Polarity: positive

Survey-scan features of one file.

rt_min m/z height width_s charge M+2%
18.29 116.952 2.8e1 5 - -
18.29 155.001 2.6e1 5 - -
18.30 489.735 7.3e1 4 - -
18.30 343.807 5.0e1 5 - -
18.30 440.758 2.9e1 6 - -
18.30 497.717 2.4e1 4 - -
18.30 666.571 2.4e1 9 - -
18.31 336.816 2.8e1 5 - -
18.32 297.872 4.3e1 6 - -
18.32 142.988 4.1e1 4 - -
18.32 443.763 3.6e1 7 - -
18.32 270.859 2.4e1 6 - -
18.32 491.744 6.6e1 7 - -
18.32 339.809 5.7e1 3 - -
18.32 177.052 3.0e1 4 - -
18.33 379.839 6.3e1 19 - -
18.33 338.812 2.9e1 6 - -
18.33 543.654 2.4e1 5 - -
18.33 149.022 2.4e1 7 - -
18.34 345.893 4.2e1 7 - -
18.34 223.988 3.1e1 9 - -
18.34 360.830 2.6e1 8 - -
18.35 402.750 4.6e1 4 - -
18.35 357.827 3.7e1 2 - -
18.37 378.838 7.4e1 19 - -
18.37 381.836 7.3e1 29 - -
18.37 448.769 2.9e1 4 - -
18.37 605.640 2.5e1 11 - -
18.38 388.836 5.8e1 6 - -
18.38 486.737 4.6e1 4 - -
18.38 337.817 3.9e1 11 - -
18.38 376.830 3.5e1 6 - -
18.38 490.730 5.3e1 6 - -
18.38 126.965 3.2e1 4 - -
18.39 259.854 1.0e2 19 - -
18.39 345.806 4.2e1 11 - -
18.39 447.749 3.8e1 6 - -
18.39 260.884 2.6e1 5 - -
18.40 256.853 7.0e1 17 - -
18.40 301.855 4.1e1 6 - -
18.40 482.732 2.6e1 3 - -
18.40 600.619 2.3e1 4 - -
18.41 117.959 7.3e1 15 - -
18.41 125.965 5.2e1 14 - -
18.41 131.931 3.8e1 11 - -
18.41 345.901 3.1e1 5 - -
18.42 255.853 5.0e1 7 - -
18.42 403.746 4.5e1 3 - -
18.42 408.767 4.1e1 5 - -
18.42 407.750 3.5e1 5 - -
18.42 343.890 3.1e1 9 - -
18.42 608.646 2.3e1 3 - -
18.43 489.742 6.1e1 4 - -
18.43 377.841 5.9e1 4 - -
18.43 488.737 5.4e1 16 - -
18.43 344.810 3.9e1 9 - -
18.43 409.748 3.3e1 10 - -
18.43 406.752 3.3e1 6 - -
18.43 544.648 2.9e1 6 - -
18.43 388.841 6.1e1 3 - -
18.43 261.862 5.2e1 5 - -
18.43 156.967 4.0e1 13 - -
18.43 336.817 2.6e1 5 - -
18.44 495.723 3.0e1 5 - -
18.45 343.806 6.0e1 7 - -
18.45 345.812 4.6e1 15 - -
18.45 483.729 4.2e1 3 - -
18.45 492.732 4.1e1 5 - -
18.45 599.624 2.8e1 6 - -
18.46 347.902 2.7e1 10 - -
18.48 490.738 4.7e1 5 - -
18.48 399.746 4.4e1 8 - -
18.49 287.882 7.8e1 2 - -
18.49 297.080 5.2e1 25 - -
18.49 185.985 3.7e1 27 - -
18.49 481.725 2.5e1 5 - -
18.49 459.731 2.4e1 6 - -
18.49 361.822 2.4e1 9 - -
18.49 186.984 8.6e1 3 - -
18.49 486.736 4.0e1 6 - -
18.49 446.750 3.5e1 6 - -
18.50 491.740 7.0e1 10 - -
18.50 126.968 3.8e1 7 - -
18.50 387.843 3.2e1 7 - -
18.51 403.746 4.1e1 16 - -
18.51 408.777 3.9e1 4 - -
18.51 336.812 2.9e1 4 - -
18.51 484.747 2.9e1 5 - -
18.51 374.840 2.5e1 3 - -
18.52 377.834 6.1e1 13 - -
18.52 493.737 4.5e1 2 - -
18.52 340.809 3.0e1 7 - -
18.53 345.897 3.0e1 6 - -
18.53 546.664 2.5e1 5 - -
18.54 490.747 4.8e1 6 - -
18.54 401.750 4.8e1 6 - -
18.54 253.851 4.6e1 9 - -
18.54 263.863 3.7e1 4 - -
18.54 395.754 2.4e1 3 - -
18.54 298.864 4.9e1 7 - -
